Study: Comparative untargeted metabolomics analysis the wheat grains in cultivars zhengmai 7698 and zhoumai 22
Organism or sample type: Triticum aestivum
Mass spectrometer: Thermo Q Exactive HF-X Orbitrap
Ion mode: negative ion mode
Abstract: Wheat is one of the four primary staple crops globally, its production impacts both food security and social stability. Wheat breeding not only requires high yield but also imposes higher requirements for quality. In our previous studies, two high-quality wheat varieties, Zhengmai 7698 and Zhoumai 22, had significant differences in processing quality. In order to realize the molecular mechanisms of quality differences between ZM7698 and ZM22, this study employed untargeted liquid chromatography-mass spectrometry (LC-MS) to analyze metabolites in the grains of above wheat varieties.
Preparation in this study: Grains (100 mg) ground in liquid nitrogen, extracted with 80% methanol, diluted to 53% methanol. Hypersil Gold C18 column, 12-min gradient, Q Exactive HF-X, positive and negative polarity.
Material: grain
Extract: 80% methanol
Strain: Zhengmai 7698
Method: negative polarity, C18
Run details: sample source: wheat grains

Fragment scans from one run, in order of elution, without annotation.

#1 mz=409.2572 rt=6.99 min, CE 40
MZ <- c(213.7669, 409.2580, 341.2707, 300.9971, 368.9883, 388.9954, 185.1562, 340.9886, 302.9900, 348.9943, 290.9883, 152.9959, 320.9990, 213.1885)
intensity <- c(100, 99, 58, 56, 47, 46, 31, 27, 24, 23, 19, 18, 16, 15)

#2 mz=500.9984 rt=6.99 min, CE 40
MZ <- c(57.0333, 99.0440, 481.0102, 101.0242, 440.9924, 461.0020, 213.7798, 400.9893, 300.9779, 421.0050, 290.9895, 328.9844, 485.9246, 204.2203)
intensity <- c(100, 94, 47, 33, 30, 30, 23, 20, 18, 17, 16, 16, 12, 11)

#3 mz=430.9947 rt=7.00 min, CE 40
MZ <- c(430.9993, 158.9774, 390.9947, 226.9662, 350.9953, 410.9959, 130.9838, 301.0040, 371.0061, 282.9990, 314.9904, 264.9922, 324.9957, 228.9915)
intensity <- c(100, 72, 51, 41, 38, 34, 33, 32, 28, 25, 22, 15, 14, 13)

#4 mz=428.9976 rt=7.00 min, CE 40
MZ <- c(409.0005, 388.9858, 368.9885, 89.0241, 340.9910, 157.0131, 302.9895, 112.9854, 348.9931, 290.9872, 264.9918, 328.9868, 266.9886, 225.0018)
intensity <- c(100, 76, 76, 50, 47, 39, 26, 20, 20, 17, 17, 14, 14, 14)

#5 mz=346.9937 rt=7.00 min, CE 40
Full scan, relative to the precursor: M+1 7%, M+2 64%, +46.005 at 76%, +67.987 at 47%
MZ <- c(346.9918, 279.1576, 306.9869, 326.9943, 214.0944, 240.9889, 278.9906, 214.1205, 301.0058, 300.9669, 306.9429, 298.9963, 211.1731, 238.9951)
intensity <- c(100, 54, 40, 39, 38, 19, 18, 13, 8, 7, 7, 7, 6, 4)

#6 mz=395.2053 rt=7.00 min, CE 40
MZ <- c(190.9276, 146.9378, 102.9477, 213.9818, 214.0082, 354.9961, 374.9967, 314.9938, 334.9957, 328.9889, 301.0094, 193.0849, 258.9183, 326.9911)
intensity <- c(100, 88, 78, 73, 47, 45, 40, 30, 25, 24, 21, 18, 16, 16)

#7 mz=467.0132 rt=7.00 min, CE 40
MZ <- c(467.0080, 217.2341, 447.0057, 96.9599, 217.2069, 386.9955, 340.9884, 426.9879, 406.9931, 301.0005, 290.9894, 366.9872, 338.9908, 228.9942)
intensity <- c(100, 59, 53, 50, 48, 38, 28, 27, 26, 26, 24, 22, 17, 12)

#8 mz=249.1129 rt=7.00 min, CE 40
MZ <- c(112.9844, 249.1166, 180.9726)
intensity <- c(100, 6, 4)

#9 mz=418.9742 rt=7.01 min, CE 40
MZ <- c(218.9860, 168.9883, 378.9925, 217.8623, 398.9971, 358.9988, 338.9922, 300.9897, 268.9876, 302.9894, 290.9893, 309.9882, 350.9957, 264.9932)
intensity <- c(100, 81, 51, 48, 45, 38, 29, 22, 17, 17, 17, 12, 11, 11)

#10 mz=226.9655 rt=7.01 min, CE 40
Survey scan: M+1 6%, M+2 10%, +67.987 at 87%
MZ <- c(158.9776, 130.9825, 215.0614, 114.9875, 178.9921, 206.9867, 102.9876, 142.9930, 86.9935, 140.9963, 162.9997, 181.0730, 210.9757, 70.9981)
intensity <- c(100, 73, 30, 15, 15, 13, 13, 9, 9, 8, 7, 7, 5, 4)

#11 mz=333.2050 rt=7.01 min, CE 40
MZ <- c(333.2057, 266.9862, 265.1489, 112.9847, 87.0440, 312.9966, 216.9884, 264.9885, 223.1727, 292.9904, 277.1457, 304.9860, 245.1551, 272.9979)
intensity <- c(100, 33, 28, 22, 22, 19, 17, 17, 16, 15, 11, 11, 11, 10)

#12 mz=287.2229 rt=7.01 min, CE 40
MZ <- c(287.2225, 266.9901, 271.0905, 226.9917, 218.9835, 247.0023, 216.9914, 238.9958, 116.9954, 178.9942, 269.2149, 205.1602, 190.9905, 154.9926)
intensity <- c(100, 57, 23, 14, 13, 11, 10, 6, 6, 6, 5, 5, 5, 4)

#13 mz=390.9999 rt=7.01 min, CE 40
MZ <- c(213.8032, 370.9895, 350.9847, 302.9907, 300.9933, 330.9887, 213.8296, 304.9875, 266.9884, 323.1868, 323.2269, 254.9881, 264.9924, 322.9936)
intensity <- c(100, 65, 62, 53, 51, 49, 46, 38, 19, 13, 13, 12, 11, 11)

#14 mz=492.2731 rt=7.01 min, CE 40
MZ <- c(492.2724, 78.9578, 213.8240, 213.7849, 171.0075, 152.9966, 300.9860, 96.9692, 213.8602, 295.2304, 370.0219, 81.9406)
intensity <- c(100, 74, 23, 21, 17, 15, 14, 7, 6, 6, 5, 4)

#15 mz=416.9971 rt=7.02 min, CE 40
MZ <- c(417.0011, 376.9939, 397.0036, 356.9884, 290.9916, 336.9970, 288.9933, 300.9842, 328.9889, 136.1045, 364.4184, 301.0177, 244.9886, 266.9891)
intensity <- c(100, 56, 50, 49, 33, 32, 20, 16, 15, 10, 10, 10, 9, 9)

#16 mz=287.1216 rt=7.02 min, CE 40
MZ <- c(287.1220, 266.9847, 271.0908, 218.9834, 226.9947, 216.9914, 247.0023, 220.9864, 116.9955, 178.9941, 238.9946, 269.2147, 89.0239, 154.9930)
intensity <- c(100, 32, 14, 8, 7, 7, 6, 3, 3, 3, 3, 3, 3, 3)

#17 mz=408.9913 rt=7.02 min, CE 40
MZ <- c(388.9936, 368.9866, 301.0054, 340.9902, 341.2717, 302.9888, 349.0004, 272.9956, 341.1329, 295.2605, 342.9882, 290.9898, 243.9822, 338.9925)
intensity <- c(100, 78, 66, 54, 42, 42, 39, 25, 25, 22, 21, 20, 19, 19)

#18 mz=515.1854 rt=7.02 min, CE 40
MZ <- c(174.9553, 242.9431, 146.9601, 310.9313, 112.9842, 300.9974, 118.9664, 174.9305, 311.2273, 379.2155)
intensity <- c(100, 41, 41, 15, 6, 4, 3, 3, 3, 3)

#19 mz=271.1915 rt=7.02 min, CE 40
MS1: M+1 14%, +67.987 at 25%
MZ <- c(271.1920, 204.9886, 250.9928, 227.2016, 202.9949, 197.1928, 127.1133, 141.1287, 223.0002, 154.9935, 225.1898, 231.0108, 230.9882, 195.1780)
intensity <- c(100, 31, 30, 20, 17, 13, 11, 10, 9, 8, 8, 7, 7, 6)

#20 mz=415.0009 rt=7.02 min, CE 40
MZ <- c(414.9973, 213.7923, 394.9914, 279.1576, 374.9967, 328.9817, 213.7664, 354.9939, 326.9929, 300.9702, 301.0140, 278.9887, 278.9179, 314.9902)
intensity <- c(100, 96, 39, 37, 35, 32, 29, 26, 22, 20, 19, 18, 16, 12)

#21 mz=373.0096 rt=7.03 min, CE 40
MZ <- c(174.9553, 352.9952, 357.0143, 300.9881, 304.9144, 146.9601, 266.9868, 332.9903, 312.9972, 225.0104, 264.9930, 292.9875, 208.9791, 304.9856)
intensity <- c(100, 92, 83, 81, 81, 77, 66, 63, 50, 37, 27, 24, 23, 21)

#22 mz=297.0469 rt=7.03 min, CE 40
MZ <- c(297.0511, 149.0087, 276.9887, 228.9880, 264.9852, 256.9876, 160.9770, 248.9983, 281.0200, 92.9276, 132.9819, 166.9250, 223.0301, 183.0115)
intensity <- c(100, 57, 36, 28, 27, 27, 14, 12, 10, 10, 9, 6, 5, 4)

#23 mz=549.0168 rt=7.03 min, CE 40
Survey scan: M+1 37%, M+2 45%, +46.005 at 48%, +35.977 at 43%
MZ <- c(300.9842, 549.0235, 509.0073, 469.0031, 529.0054, 364.9908, 489.0011, 55.0341, 118.0983)
intensity <- c(100, 68, 56, 45, 45, 38, 37, 33, 31)

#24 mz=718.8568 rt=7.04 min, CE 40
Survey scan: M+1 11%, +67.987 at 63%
MZ <- c(214.0338, 300.9881, 214.0075, 460.7212, 142.9911)
intensity <- c(100, 41, 31, 9, 8)

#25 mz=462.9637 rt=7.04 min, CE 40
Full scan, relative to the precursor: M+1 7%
MZ <- c(418.9741, 218.9858, 168.9881, 213.8605, 213.8336, 301.0012, 190.9295, 402.9862, 146.9384, 443.0069, 362.9910, 268.9839, 395.1807, 112.9852)
intensity <- c(100, 85, 80, 76, 60, 31, 21, 19, 19, 18, 17, 16, 16, 14)

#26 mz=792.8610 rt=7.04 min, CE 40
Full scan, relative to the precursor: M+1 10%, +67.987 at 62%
MZ <- c(213.8493, 301.0056, 62.4293, 300.9643, 140.8085, 138.2787, 62.2185)
intensity <- c(100, 18, 14, 8, 6, 6, 5)

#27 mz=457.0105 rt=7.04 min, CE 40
MZ <- c(300.9837, 457.0047, 376.9956, 437.0017, 416.9938, 396.9966, 356.9911, 174.9561, 326.9880, 340.9848, 389.2728, 390.9926)
intensity <- c(100, 73, 39, 39, 38, 33, 19, 18, 17, 14, 13, 11)

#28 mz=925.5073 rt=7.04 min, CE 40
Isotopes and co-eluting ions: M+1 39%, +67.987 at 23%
MZ <- c(300.9819, 709.4987, 478.1039, 742.6111, 368.7436, 279.2346, 291.3018, 93.1284)
intensity <- c(100, 27, 16, 16, 15, 14, 13, 13)

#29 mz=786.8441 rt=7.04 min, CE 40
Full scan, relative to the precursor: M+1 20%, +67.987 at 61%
MZ <- c(300.9832, 221.5847, 221.6050, 301.0465, 55.2826, 93.4438, 93.0352, 110.5872, 147.6152, 76.1976)
intensity <- c(100, 49, 47, 28, 25, 24, 24, 23, 23, 21)

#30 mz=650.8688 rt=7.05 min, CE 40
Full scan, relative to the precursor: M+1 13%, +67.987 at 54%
MZ <- c(300.9875, 174.9570, 600.3552, 600.4688, 482.9684, 349.7317, 489.9286, 106.1245)
intensity <- c(100, 67, 32, 30, 28, 26, 26, 22)

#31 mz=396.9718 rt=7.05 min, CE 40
MZ <- c(330.9793, 376.9944, 356.9884, 290.9856, 300.9820, 328.9904, 336.9986, 230.9891, 240.9925, 192.9304, 180.9898, 336.2248, 288.9926, 329.1769)
intensity <- c(100, 67, 62, 44, 35, 30, 28, 25, 22, 18, 16, 14, 14, 14)

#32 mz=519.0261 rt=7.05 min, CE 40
MZ <- c(214.0534, 214.0274, 110.9756, 499.0071, 300.9724, 301.0119, 438.9965, 478.9953, 178.9648, 459.0004, 294.2203, 293.1610, 178.9491, 398.9938)
intensity <- c(100, 70, 40, 38, 29, 17, 16, 15, 15, 14, 13, 13, 12, 12)

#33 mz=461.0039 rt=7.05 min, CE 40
MZ <- c(216.1359, 440.9969, 216.1097, 420.9983, 400.9934, 380.9872, 352.9885, 300.9762, 314.9890, 301.0105, 152.9966, 91.0674, 182.8418, 139.0415)
intensity <- c(100, 86, 77, 63, 58, 57, 40, 39, 29, 28, 25, 22, 19, 19)

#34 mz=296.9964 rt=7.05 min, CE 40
MZ <- c(149.0087, 264.9849, 256.9831, 276.9949, 228.9881, 281.0150, 160.9776, 248.9992, 92.9277, 190.9939, 223.0303, 236.9977, 210.9994, 132.9804)
intensity <- c(100, 44, 37, 35, 26, 19, 16, 15, 10, 8, 7, 6, 5, 5)

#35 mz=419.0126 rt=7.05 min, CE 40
MZ <- c(218.9858, 168.9886, 268.9827, 118.9915, 300.9956, 378.9915, 398.9972, 338.9944, 196.9853, 168.9649, 358.9965, 302.9877)
intensity <- c(100, 99, 21, 10, 7, 6, 5, 4, 3, 2, 2, 2)

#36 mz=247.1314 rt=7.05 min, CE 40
MZ <- c(247.1322, 226.9930, 178.9919, 110.9745, 198.9984, 179.1435, 178.9475, 206.9881, 150.9531, 140.9951, 183.0117, 130.9920, 180.9888, 217.2659)
intensity <- c(100, 40, 29, 21, 21, 21, 19, 19, 16, 9, 9, 8, 7, 7)

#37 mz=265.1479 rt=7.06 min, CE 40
MZ <- c(265.1481, 96.9589, 216.9888, 244.9825, 214.2008, 178.9918, 112.9855, 224.9994, 197.0047, 128.9960, 214.2261, 245.0109, 214.9942, 170.9892)
intensity <- c(100, 76, 26, 22, 19, 10, 5, 5, 3, 3, 2, 2, 2, 2)

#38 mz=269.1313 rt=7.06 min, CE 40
MZ <- c(269.1313, 62.9629, 214.0881, 228.9885, 248.9973, 240.9919, 154.9931, 209.0040, 132.9795, 116.9952, 188.9976, 201.1515, 182.9884, 178.9933)
intensity <- c(100, 96, 37, 22, 20, 6, 6, 5, 4, 4, 4, 3, 3, 3)

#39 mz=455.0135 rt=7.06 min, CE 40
MZ <- c(455.0072, 112.9855, 374.9939, 414.9958, 435.0046, 300.9731, 301.0122, 326.9885, 114.9895, 248.9630, 394.9929, 328.9845, 290.9874, 250.9678)
intensity <- c(100, 47, 38, 36, 35, 29, 22, 20, 20, 19, 19, 17, 17, 16)

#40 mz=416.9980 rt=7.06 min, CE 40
MZ <- c(213.8913, 417.0013, 396.9992, 300.9970, 376.9858, 356.9896, 290.9907, 336.9955, 308.9988, 288.9912, 328.9865, 102.9563, 326.9865, 54.9015)
intensity <- c(100, 65, 35, 32, 31, 29, 21, 17, 12, 11, 11, 9, 7, 5)

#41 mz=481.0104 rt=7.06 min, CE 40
MZ <- c(461.0026, 301.0115, 440.9916, 300.9717, 255.2349, 314.9905, 400.9896, 380.9937)
intensity <- c(100, 78, 67, 65, 58, 47, 47, 44)

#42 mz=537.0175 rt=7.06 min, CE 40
MZ <- c(537.0172, 112.9855, 300.9737, 477.0089, 301.0128, 248.9628, 497.0075, 457.0131, 98.0695, 98.0327)
intensity <- c(100, 91, 65, 48, 39, 33, 32, 31, 26, 23)

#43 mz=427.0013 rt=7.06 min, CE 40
MZ <- c(426.9966, 112.9847, 222.9621, 406.9976, 290.9535, 366.9926, 290.9911, 386.9966, 301.0000, 338.9920, 154.9749, 86.9857, 340.9876, 326.9880)
intensity <- c(100, 94, 54, 39, 31, 31, 27, 24, 22, 22, 21, 19, 15, 12)

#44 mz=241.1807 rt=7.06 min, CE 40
MZ <- c(241.1808, 110.9747, 104.9526, 220.9864, 154.9916, 221.0059, 192.9909, 197.1569, 200.9992, 225.0289, 180.9931, 173.0031, 152.9962, 92.9957)
intensity <- c(100, 44, 30, 25, 22, 11, 10, 9, 9, 7, 6, 5, 5, 4)

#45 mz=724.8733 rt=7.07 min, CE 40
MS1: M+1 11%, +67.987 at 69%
MZ <- c(217.9452, 217.9185, 300.9855, 337.2650, 322.0712, 182.0925, 211.7918, 254.9979, 75.0035)
intensity <- c(100, 61, 35, 25, 24, 23, 22, 22, 21)

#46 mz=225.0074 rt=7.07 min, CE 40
MZ <- c(225.0072, 208.9758, 204.9894, 89.0232, 215.1461, 74.9895, 157.0130, 150.9894, 176.9978, 215.1201, 207.1391, 205.0097, 185.0042, 156.9912)
intensity <- c(100, 78, 21, 14, 13, 7, 5, 4, 3, 3, 3, 3, 3, 3)

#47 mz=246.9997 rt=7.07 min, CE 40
MZ <- c(247.0000, 226.9936, 178.9921, 110.9747, 206.9872, 178.9474, 198.9990, 150.9533, 183.0112, 179.1424, 140.9962, 130.9929, 178.9654, 180.9902)
intensity <- c(100, 29, 24, 20, 18, 15, 14, 13, 11, 10, 7, 7, 5, 4)

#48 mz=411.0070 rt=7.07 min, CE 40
MZ <- c(213.8098, 390.9956, 350.9943, 370.9980, 304.9871, 301.0101, 302.9862, 206.8992, 330.9855, 322.9950, 300.9697, 331.0062, 213.7871, 264.9915)
intensity <- c(100, 28, 23, 22, 20, 16, 10, 10, 9, 9, 9, 8, 7, 7)

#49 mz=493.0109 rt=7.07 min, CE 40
MZ <- c(78.9587, 473.0061, 300.9837, 452.9940, 412.9882, 392.9868, 152.9959, 433.0089, 112.9854, 364.9869, 295.2303, 174.9571, 387.2414, 165.0331)
intensity <- c(100, 87, 73, 54, 44, 39, 34, 32, 31, 29, 28, 28, 27, 25)

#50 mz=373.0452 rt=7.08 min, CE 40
MZ <- c(357.0145, 214.2545, 174.9556, 225.0070, 304.9142, 146.9600, 352.9946, 208.9759, 332.9885, 266.9898, 312.9957, 228.9925, 264.9920, 292.9876)
intensity <- c(100, 59, 50, 49, 43, 35, 29, 26, 19, 16, 15, 15, 13, 11)

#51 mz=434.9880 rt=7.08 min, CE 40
MZ <- c(300.9901, 414.9956, 328.9882, 394.9879, 374.9937, 326.9915, 174.9574, 286.9982, 346.9951, 367.3239, 87.0500, 78.9586)
intensity <- c(100, 90, 66, 59, 55, 43, 32, 24, 22, 20, 17, 16)

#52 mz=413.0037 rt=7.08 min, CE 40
MZ <- c(413.0002, 352.9931, 392.9933, 373.0006, 300.9886, 306.9845, 312.9932, 332.9987, 240.9914, 369.0181, 397.4712, 364.9843, 328.9877, 316.9875)
intensity <- c(100, 48, 45, 36, 33, 20, 19, 17, 17, 15, 14, 13, 12, 12)

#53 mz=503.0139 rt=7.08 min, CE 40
MZ <- c(503.0120, 301.0086, 442.9896, 483.0039, 57.0339, 300.9726, 433.1947, 171.1758, 152.9219, 202.8451, 213.7829, 213.7918)
intensity <- c(100, 39, 38, 32, 25, 24, 22, 21, 20, 19, 16, 16)

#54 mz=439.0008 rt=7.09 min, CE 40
MZ <- c(214.8242, 439.0032, 398.9999, 358.9951, 166.9248, 338.9915, 393.1649, 378.9894, 418.9838, 314.9888, 117.9375, 140.1171, 296.8555, 290.9889)
intensity <- c(100, 73, 30, 20, 20, 17, 17, 17, 15, 13, 10, 10, 9, 9)

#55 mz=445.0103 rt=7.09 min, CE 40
MZ <- c(214.0153, 104.9526, 112.9855, 404.9936, 425.0027, 240.9339, 301.0056, 110.9758, 384.9926, 213.9896, 364.9853, 376.9928, 377.1980, 174.9562)
intensity <- c(100, 49, 25, 25, 25, 24, 19, 19, 19, 18, 15, 12, 11, 10)

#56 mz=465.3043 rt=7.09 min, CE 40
MZ <- c(465.3039, 96.9589, 445.0009, 424.9937, 404.9940, 378.9855, 300.9820, 385.0011, 290.9889, 192.9302, 356.9916, 326.9895, 364.9868, 376.9852)
intensity <- c(100, 81, 19, 14, 11, 9, 9, 9, 7, 7, 6, 6, 6, 6)

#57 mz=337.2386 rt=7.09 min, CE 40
MZ <- c(316.9896, 237.1496, 213.1490, 79.9559, 276.9943, 319.2313, 296.9988, 266.9899, 94.9804, 99.0811, 154.9930, 269.1312, 204.9908, 132.9786)
intensity <- c(100, 62, 53, 52, 45, 44, 43, 41, 40, 29, 25, 23, 22, 21)

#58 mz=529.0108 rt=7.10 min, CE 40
MZ <- c(213.8281, 301.0012, 529.0156, 213.8036, 509.0142, 526.4443, 351.8777, 126.0502, 326.8102)
intensity <- c(100, 30, 25, 16, 9, 8, 7, 6, 6)

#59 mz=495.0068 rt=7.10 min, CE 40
MZ <- c(213.8337, 112.9845, 495.0001, 300.9863, 290.9486, 222.9625, 154.9742, 475.0036, 269.2153, 454.9983, 86.9853, 166.9805, 374.9938, 434.9957)
intensity <- c(100, 39, 32, 31, 27, 13, 12, 11, 11, 11, 9, 7, 7, 6)

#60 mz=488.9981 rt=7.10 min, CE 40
MZ <- c(148.9560, 300.9969, 284.9328, 469.0028, 428.9941, 216.9450, 120.9614, 448.9958, 352.9246, 408.9916, 130.0059, 165.9791, 57.0336)
intensity <- c(100, 92, 56, 38, 25, 24, 24, 23, 21, 17, 13, 12, 11)

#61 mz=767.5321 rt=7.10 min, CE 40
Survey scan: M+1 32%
MZ <- c(300.9856, 109.9136, 255.2336, 593.2446, 81.0499, 86.0334)
intensity <- c(100, 35, 32, 31, 27, 27)

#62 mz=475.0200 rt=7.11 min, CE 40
MZ <- c(214.0112, 300.9984, 414.9966, 374.9893, 434.9904, 454.9874, 200.1075, 326.9916, 328.9867, 78.9572, 257.8797, 297.3104, 62.9276, 138.0763)
intensity <- c(100, 26, 20, 14, 13, 11, 7, 7, 7, 7, 6, 6, 6, 6)

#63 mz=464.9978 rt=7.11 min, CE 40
MZ <- c(96.9590, 465.0029, 216.2111, 216.1848, 444.9986, 424.9928, 300.9842, 112.9853, 404.9843, 378.9889, 288.9941, 152.9961, 290.9890, 238.8152)
intensity <- c(100, 83, 76, 41, 40, 36, 29, 23, 18, 16, 14, 14, 14, 12)

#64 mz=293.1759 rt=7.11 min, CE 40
MZ <- c(89.0231, 96.9588, 216.2453, 157.0108, 272.9955, 252.9871, 275.1652, 249.1885, 225.0081, 244.9861, 264.9906, 92.9951, 221.1545, 212.9986)
intensity <- c(100, 85, 75, 70, 42, 41, 38, 37, 22, 19, 18, 17, 16, 14)

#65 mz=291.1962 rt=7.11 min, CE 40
MZ <- c(291.2003, 112.9843, 250.9927, 204.9913, 271.0029, 187.0002, 240.9916, 154.9734, 174.9565, 223.0022, 202.9932, 154.9938, 207.0070, 230.9894)
intensity <- c(100, 27, 22, 17, 14, 11, 11, 10, 9, 8, 8, 8, 7, 7)

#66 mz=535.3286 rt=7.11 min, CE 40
MZ <- c(535.3279, 300.9859, 515.0171, 494.9951, 213.0925, 228.9944, 91.9456, 426.9951, 474.9945, 89.0238, 413.3734)
intensity <- c(100, 62, 23, 16, 13, 13, 13, 12, 12, 12, 11)

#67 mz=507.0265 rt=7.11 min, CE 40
MZ <- c(215.1102, 215.1367, 426.9934, 284.9777, 301.0061, 174.9572, 300.9695, 340.9875, 466.9925, 487.0027, 422.9271, 166.9243, 232.7562, 433.4624)
intensity <- c(100, 43, 32, 29, 25, 21, 19, 16, 16, 14, 13, 12, 12, 11)

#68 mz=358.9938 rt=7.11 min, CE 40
MZ <- c(214.2247, 214.1986, 290.9843, 318.9796, 338.9940, 300.9930, 112.9855, 292.9858, 298.9982, 92.9951, 252.9909, 271.0024, 342.9645, 160.9014)
intensity <- c(100, 86, 83, 79, 72, 56, 32, 26, 22, 21, 19, 19, 17, 15)

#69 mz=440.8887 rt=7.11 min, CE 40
MZ <- c(304.9145, 174.9552, 146.9601, 420.9978, 300.9732, 314.9901, 352.9861, 400.9874, 301.0125, 380.9844, 158.8543, 78.9676, 208.9872)
intensity <- c(100, 83, 60, 23, 16, 15, 14, 13, 13, 13, 8, 7, 6)

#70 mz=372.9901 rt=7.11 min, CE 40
MZ <- c(357.0146, 174.9550, 304.9148, 225.0067, 146.9600, 352.9935, 208.9771, 266.9868, 214.9242, 332.9890, 312.9944, 264.9911, 292.9868, 358.9980)
intensity <- c(100, 59, 48, 47, 43, 42, 35, 31, 27, 26, 17, 14, 14, 14)

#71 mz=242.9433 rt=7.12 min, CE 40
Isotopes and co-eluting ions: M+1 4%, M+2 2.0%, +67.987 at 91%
MZ <- c(174.9554, 146.9602, 118.9651, 160.9761)
intensity <- c(100, 70, 15, 4)

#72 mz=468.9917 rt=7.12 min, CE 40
MZ <- c(112.9844, 428.9977, 300.9740, 408.9949, 301.0148, 448.9923, 368.9897, 388.9944, 380.9922, 342.9815, 222.8911, 79.8726, 205.9760, 433.2152)
intensity <- c(100, 66, 62, 50, 44, 40, 33, 31, 29, 25, 25, 23, 22, 22)

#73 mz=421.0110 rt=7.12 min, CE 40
MZ <- c(148.9560, 284.9312, 400.9928, 300.9919, 216.9465, 380.9853, 120.9617, 352.9883, 314.9901, 361.0064, 302.9913, 312.9927, 381.1583, 285.9425)
intensity <- c(100, 52, 40, 33, 32, 24, 22, 19, 15, 15, 14, 14, 12, 10)

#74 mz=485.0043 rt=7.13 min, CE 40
MZ <- c(214.2546, 485.0057, 301.0043, 465.0056, 214.2298, 444.9975, 290.9930, 424.9941, 152.9968, 404.9869, 402.9933, 175.1065)
intensity <- c(100, 39, 24, 20, 19, 13, 10, 10, 7, 7, 7, 7)

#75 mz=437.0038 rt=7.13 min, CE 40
MZ <- c(437.0048, 164.9267, 214.2524, 416.9992, 376.9937, 300.9859, 174.9582, 396.9997, 146.9615, 232.9181, 242.9473, 356.9883, 136.9328, 252.9917)
intensity <- c(100, 77, 68, 36, 36, 35, 33, 31, 20, 18, 17, 16, 13, 12)

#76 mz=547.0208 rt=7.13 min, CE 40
MZ <- c(213.5529, 301.0066, 547.0160, 62.4414, 213.5778, 218.6199, 53.1676, 55.6234, 118.8295, 145.4289, 84.8022, 51.4392, 148.7852)
intensity <- c(100, 22, 17, 12, 10, 6, 6, 6, 6, 6, 5, 5, 5)

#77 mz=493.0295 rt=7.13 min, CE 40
MZ <- c(300.9793, 472.9984, 452.9980, 78.9580, 288.9395, 112.9852, 364.9859, 412.9914, 295.2321, 174.9565, 146.9615, 432.9945, 392.9885, 425.2542)
intensity <- c(100, 54, 53, 37, 33, 32, 30, 27, 27, 26, 25, 24, 23, 22)

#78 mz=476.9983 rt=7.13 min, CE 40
MZ <- c(215.8100, 477.0020, 301.0005, 457.0023, 416.9874, 397.0074, 436.9970, 78.9583, 279.2352, 376.9910, 318.9940, 388.9859, 212.8462, 166.1815)
intensity <- c(100, 39, 32, 30, 16, 15, 14, 14, 13, 11, 10, 10, 9, 9)

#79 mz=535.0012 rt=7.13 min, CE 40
MZ <- c(301.0028, 494.9982, 225.2241, 414.9902, 107.0751, 245.1572)
intensity <- c(100, 43, 42, 37, 32, 32)

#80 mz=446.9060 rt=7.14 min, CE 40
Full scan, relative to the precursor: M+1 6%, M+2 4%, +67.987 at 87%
MZ <- c(174.9552, 146.9601, 242.9430, 225.0071, 310.9301, 214.8484, 112.9845, 214.8745, 379.2086, 118.9660, 300.9927, 152.9961, 208.9775, 426.9874)
intensity <- c(100, 47, 45, 8, 7, 7, 6, 5, 4, 4, 4, 3, 2, 2)

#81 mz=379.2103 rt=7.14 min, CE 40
MZ <- c(174.9554, 146.9603, 242.9435, 311.2229, 379.2104, 193.0840, 214.8898, 118.9653, 171.1018, 333.2051, 233.1162, 174.9317, 338.9938, 358.9923)
intensity <- c(100, 49, 27, 21, 13, 6, 5, 5, 5, 5, 4, 3, 3, 3)

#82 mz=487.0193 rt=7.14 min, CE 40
MZ <- c(300.9897, 467.0011, 426.9903, 446.9961, 443.3200, 444.7955, 350.0486, 386.9963, 284.8966, 407.0024, 213.8101)
intensity <- c(100, 32, 21, 17, 17, 14, 14, 13, 13, 12, 11)

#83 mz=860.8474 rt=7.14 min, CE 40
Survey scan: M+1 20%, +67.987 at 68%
MZ <- c(214.1377, 214.1113, 301.0067, 346.0335)
intensity <- c(100, 66, 24, 11)

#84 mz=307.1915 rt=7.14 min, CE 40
MZ <- c(102.9557, 307.1914, 214.1663, 266.9903, 112.9844, 237.1129, 170.9431, 286.9975, 214.1399, 301.0044, 238.9338, 209.1193, 216.9917, 289.1835)
intensity <- c(100, 59, 18, 13, 13, 12, 8, 8, 8, 5, 5, 5, 4, 4)

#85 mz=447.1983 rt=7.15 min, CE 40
MZ <- c(174.9554, 146.9603, 242.9435, 112.9846, 225.0075, 152.9954, 310.9312, 379.2101, 118.9653, 216.8085, 426.9986, 78.9585, 174.9308, 208.9788)
intensity <- c(100, 46, 43, 9, 9, 6, 6, 5, 5, 5, 3, 3, 3, 3)

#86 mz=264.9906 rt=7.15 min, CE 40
MZ <- c(264.9891, 96.9589, 244.9826, 216.9891, 178.9921, 112.9860, 225.0004, 245.0122, 204.9926, 176.9968, 78.9584, 128.9969, 205.0113, 60.0076)
intensity <- c(100, 98, 29, 27, 15, 8, 6, 5, 5, 4, 3, 3, 2, 2)

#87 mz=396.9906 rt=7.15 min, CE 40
MZ <- c(396.9899, 301.0044, 356.9867, 376.9941, 290.9899, 336.2259, 300.9632, 90.9330, 336.9979, 192.9303, 182.0487, 288.9926, 328.9892, 308.9981)
intensity <- c(100, 46, 39, 35, 29, 22, 16, 13, 13, 13, 13, 12, 12, 11)

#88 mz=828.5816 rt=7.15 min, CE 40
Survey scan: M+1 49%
MZ <- c(213.8877, 213.8620, 301.0109, 300.9708, 281.2497, 583.1340, 306.7573, 214.9353)
intensity <- c(100, 22, 16, 12, 11, 7, 7, 6)

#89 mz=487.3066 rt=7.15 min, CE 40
MZ <- c(213.7744, 487.3100, 300.9907, 447.0009, 443.3249, 426.9861, 466.9950, 213.7537, 340.9839, 57.0339, 302.9884, 358.9946, 406.9871, 454.0794)
intensity <- c(100, 57, 32, 16, 16, 13, 12, 11, 9, 8, 8, 7, 7, 6)

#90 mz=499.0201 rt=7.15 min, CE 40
MZ <- c(213.7833, 226.9684, 158.9796, 478.9960, 300.9909, 438.9942, 130.9837, 213.8219, 418.9943, 294.9564, 114.9887, 105.0499, 331.0058, 215.1795)
intensity <- c(100, 70, 64, 60, 60, 39, 32, 32, 27, 24, 24, 21, 20, 20)

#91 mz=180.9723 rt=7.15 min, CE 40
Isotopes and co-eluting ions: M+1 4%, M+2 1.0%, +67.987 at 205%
MZ <- c(112.9845, 101.0232, 71.0127, 89.0231, 59.0126)
intensity <- c(100, 3, 3, 2, 2)
